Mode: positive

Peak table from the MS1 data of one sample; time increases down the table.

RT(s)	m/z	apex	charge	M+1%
1052	694.689	1.3e1	-	-
1052	391.291	1.3e1	-	-
1053	690.674	2.9e1	-	-
1053	600.541	2.2e1	-	-
1053	612.618	2.0e1	-	-
1053	250.183	1.2e1	-	-
1053	805.753	8.1e0	-	-
1053	627.556	1.7e1	-	-
1053	541.555	1.2e1	-	-
1054	605.569	3.6e1	-	-
1054	112.089	3.1e1	-	-
1054	339.346	2.4e1	-	-
1054	584.606	1.7e1	-	-
1054	107.966	5.1e0	-	-
1054	565.552	2.8e1	-	-
1054	257.125	1.5e1	-	-
1055	631.587	2.3e1	-	-
1055	734.736	1.4e1	-	-
1055	515.417	9.1e0	-	-
1055	634.630	3.5e1	-	-
1055	615.569	1.6e1	-	-
1055	128.144	1.5e1	-	-
1055	393.295	1.3e1	-	-
1056	658.631	2.3e1	-	-
1056	145.987	3.4e1	-	-
1056	666.825	2.1e1	-	-
1056	102.091	1.3e1	-	-
1056	492.458	1.2e1	-	-
1057	326.879	3.3e1	-	-
1057	802.799	2.2e1	-	-
1057	545.479	1.5e1	-	-
1057	514.523	1.3e1	-	-
1057	129.988	4.1e1	-	-
1057	563.529	2.8e1	-	-
1057	537.909	1.8e1	-	-
1057	147.983	1.4e1	-	-
1058	630.586	3.1e1	-	-
1058	644.611	2.6e1	-	-
1058	579.569	2.3e1	-	-
1058	619.439	1.4e1	-	-
1058	877.849	1.3e1	-	-
1059	604.578	3.7e1	-	-
1059	548.513	3.0e1	-	-
1059	215.130	2.3e1	-	-
1059	690.699	1.7e1	-	-
1059	616.572	3.8e1	-	-
1059	634.876	3.5e1	-	-
1059	524.519	2.9e1	-	-
1059	401.939	2.4e1	-	-
1059	1006.707	1.0e1	-	-
1060	540.549	3.7e1	-	-
1060	536.520	2.9e1	-	-
1060	530.849	2.4e1	-	-
1060	583.587	2.1e1	-	-
1060	700.681	2.1e1	-	-
1060	625.515	1.4e1	-	-
1060	598.847	1.0e1	-	-
1060	692.696	3.0e1	-	-
1060	524.506	2.7e1	-	-
1060	462.845	1.9e1	-	-
1060	546.493	1.6e1	-	-
1060	626.535	1.3e1	-	-
1060	173.077	1.1e1	-	-
1061	579.558	3.5e1	-	-
1061	589.530	3.1e1	-	-
1061	607.597	2.8e1	-	-
1061	554.563	3.8e1	-	-
1061	623.614	3.6e1	-	-
1061	630.596	3.5e1	-	-
1061	339.341	1.6e1	-	-
1061	503.421	1.3e1	-	-
1062	567.561	3.6e1	-	-
1062	549.513	2.7e1	-	-
1062	773.802	1.5e1	-	-
1062	841.798	8.1e0	-	-
1062	560.494	2.9e1	-	-
1063	538.523	3.4e1	-	-
1063	600.543	2.6e1	-	-
1063	526.538	2.4e1	-	-
1063	518.467	1.7e1	-	-
1063	512.518	2.0e1	-	-
1064	510.500	2.3e1	-	-
1064	535.494	2.3e1	-	-
1064	406.323	2.1e1	-	-
1064	569.580	2.1e1	-	-
1064	520.464	1.5e1	-	-
1064	721.721	1.1e1	-	-
1064	468.440	1.0e1	-	-
1064	609.463	3.9e1	-	-
1064	563.534	2.9e1	-	-
1064	326.884	2.5e1	-	-
1065	634.616	4.2e1	-	-
1065	602.556	3.5e1	-	-
1065	540.545	3.3e1	-	-
1065	551.533	2.9e1	-	-
1065	591.561	2.8e1	-	-
1065	613.538	2.2e1	-	-
1065	609.623	2.1e1	-	-
1065	229.138	1.7e1	-	-
1065	530.451	1.2e1	-	-
1065	646.627	3.7e1	-	-
1065	526.522	2.3e1	-	-
1065	649.626	2.3e1	-	-
1065	157.080	8.7e0	-	-
1066	604.572	3.9e1	-	-
1066	562.523	3.5e1	-	-
1066	539.531	2.2e1	-	-
1066	392.285	5.1e0	-	-
1067	580.567	4.1e1	-	-
1067	596.604	3.3e1	-	-
1068	565.538	2.9e1	-	-
1068	638.652	3.4e1	-	-
1069	107.963	4.1e1	-	-
1069	621.641	2.5e1	-	-
1069	596.634	1.6e1	-	-
1070	178.993	3.6e1	-	-
1070	328.892	2.9e1	-	-
1070	476.722	1.8e1	-	-
1070	137.967	4.1e1	-	-
1070	158.002	4.1e1	-	-
1070	508.708	2.4e1	-	-
1070	139.922	2.4e1	-	-
1071	126.967	3.9e1	-	-
1071	420.785	3.5e1	-	-
1071	359.811	2.2e1	-	-
1071	387.801	2.0e1	-	-
1072	313.812	3.6e1	-	-
1073	354.834	3.5e1	-	-
1073	413.745	1.9e1	-	-
1073	102.015	1.1e1	-	-
1073	109.964	8.1e0	-	-
1073	133.928	3.7e1	-	-
1073	362.788	1.8e1	-	-
1074	293.859	3.7e1	-	-
1074	294.864	3.7e1	-	-
1074	117.936	2.9e1	-	-
1074	392.801	1.0e1	-	-
1075	271.889	2.7e1	-	-
1075	398.770	2.0e1	-	-
1075	138.998	1.9e1	-	-
1075	176.965	2.2e1	-	-
1075	276.896	2.2e1	-	-
1075	108.961	1.2e1	-	-
1075	112.519	1.0e1	-	-
1075	452.777	7.1e0	-	-
1076	300.906	3.3e1	-	-
1076	144.983	3.0e1	-	-
1076	124.962	2.0e1	-	-
1076	463.730	1.3e1	-	-
1076	523.699	1.2e1	-	-
1076	130.005	1.2e1	-	-
1077	129.956	1.9e1	-	-
1077	127.456	1.5e1	-	-
1077	238.375	1.0e1	-	-
1077	109.020	2.2e1	-	-
1077	406.794	2.0e1	-	-
1077	330.793	8.5e0	-	-
1078	451.790	1.8e1	-	-
1078	409.782	1.5e1	-	-
1079	110.520	3.8e1	-	-
1079	260.878	3.4e1	-	-
1079	140.961	2.3e1	-	-
1079	213.888	2.2e1	-	-
1079	598.683	8.1e0	-	-
1079	127.967	1.8e1	-	-
1079	151.949	1.5e1	-	-
1079	317.346	7.1e0	-	-
1080	256.894	3.5e1	-	-
1080	131.973	3.2e1	-	-
1080	288.894	1.9e1	-	-
1080	230.879	1.9e1	-	-
1080	112.517	9.1e0	-	-
1080	512.825	4.2e1	-	-
1080	184.982	3.4e1	-	-
1080	454.770	1.4e1	-	-
1080	277.874	1.3e1	-	-
1080	206.431	1.2e1	-	-
1080	172.999	8.1e0	-	-
1081	112.016	3.4e1	-	-
1081	136.460	1.6e1	-	-
1081	365.787	1.1e1	-	-
1081	113.870	9.5e0	-	-
1081	144.980	3.2e1	-	-
1081	295.885	1.5e1	-	-
1081	100.013	7.1e0	-	-
1082	125.469	1.5e1	-	-
1082	698.548	3.0e0	-	-
1082	158.006	1.8e1	-	-
1082	671.628	7.5e0	-	-
1083	244.868	3.3e1	-	-
1083	100.508	1.9e1	-	-
1083	176.973	1.6e1	-	-
1083	151.948	1.1e1	-	-
1083	275.890	4.1e1	-	-
1083	257.896	1.4e1	-	-
1083	148.470	9.1e0	-	-
1084	265.868	5.1e0	-	-
1084	481.716	1.7e1	-	-
1084	146.977	1.2e1	-	-
1084	100.008	9.1e0	-	-
